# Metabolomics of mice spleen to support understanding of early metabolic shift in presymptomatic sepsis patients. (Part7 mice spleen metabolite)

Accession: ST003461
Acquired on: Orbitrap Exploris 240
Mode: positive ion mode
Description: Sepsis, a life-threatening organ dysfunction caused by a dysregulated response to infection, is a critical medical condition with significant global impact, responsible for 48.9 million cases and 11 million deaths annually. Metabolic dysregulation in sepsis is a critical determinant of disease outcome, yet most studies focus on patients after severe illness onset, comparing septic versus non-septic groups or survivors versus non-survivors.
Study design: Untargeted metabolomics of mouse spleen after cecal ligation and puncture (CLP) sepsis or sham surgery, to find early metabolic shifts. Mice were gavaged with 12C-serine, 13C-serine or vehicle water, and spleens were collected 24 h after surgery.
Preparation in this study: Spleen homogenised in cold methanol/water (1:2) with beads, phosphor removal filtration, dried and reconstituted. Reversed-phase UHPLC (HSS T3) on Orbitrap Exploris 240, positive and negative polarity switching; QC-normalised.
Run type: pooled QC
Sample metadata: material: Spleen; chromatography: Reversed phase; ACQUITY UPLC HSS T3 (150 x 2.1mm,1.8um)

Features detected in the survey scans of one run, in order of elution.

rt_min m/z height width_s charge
6.57 233.150 1.8e6 3 -
6.57 434.947 1.5e6 3 -
6.57 347.172 8.8e5 3 -
6.57 369.153 8.0e5 3 -
6.57 86.107 5.4e5 3 -
6.57 435.615 5.4e5 2 -
6.57 802.417 4.5e5 3 -
6.57 555.320 4.4e5 3 -
6.57 435.211 3.3e5 3 -
6.58 332.218 2.3e6 3 -
6.58 120.081 2.2e6 3 -
6.58 334.176 2.1e6 3 -
6.58 132.102 1.7e6 3 -
6.58 253.152 1.5e6 3 -
6.58 651.916 1.5e6 3 2
6.58 364.187 1.0e6 8 1
6.58 483.238 9.8e5 3 -
6.58 354.200 6.3e5 3 -
6.58 201.123 5.1e5 6 -
6.58 716.642 3.6e5 4 -
6.59 282.142 2.6e6 3 -
6.59 540.260 1.9e6 3 2
6.59 495.318 1.3e6 3 -
6.59 656.349 1.1e6 3 2
6.59 738.401 8.6e5 3 -
6.59 130.086 8.3e5 3 -
6.59 727.423 8.0e5 3 -
6.59 295.165 7.6e5 3 -
6.59 377.185 7.1e5 3 -
6.59 738.650 6.6e5 3 -
6.59 582.380 5.9e5 3 -
6.59 774.171 5.3e5 3 2
6.59 351.132 5.3e5 3 -
6.59 564.829 5.1e5 3 -
6.59 327.137 5.1e5 3 -
6.59 551.323 3.8e5 3 -
6.59 738.901 2.8e5 3 -
6.60 267.168 2.7e6 3 -
6.60 86.096 2.6e6 3 -
6.60 655.396 1.5e6 3 3
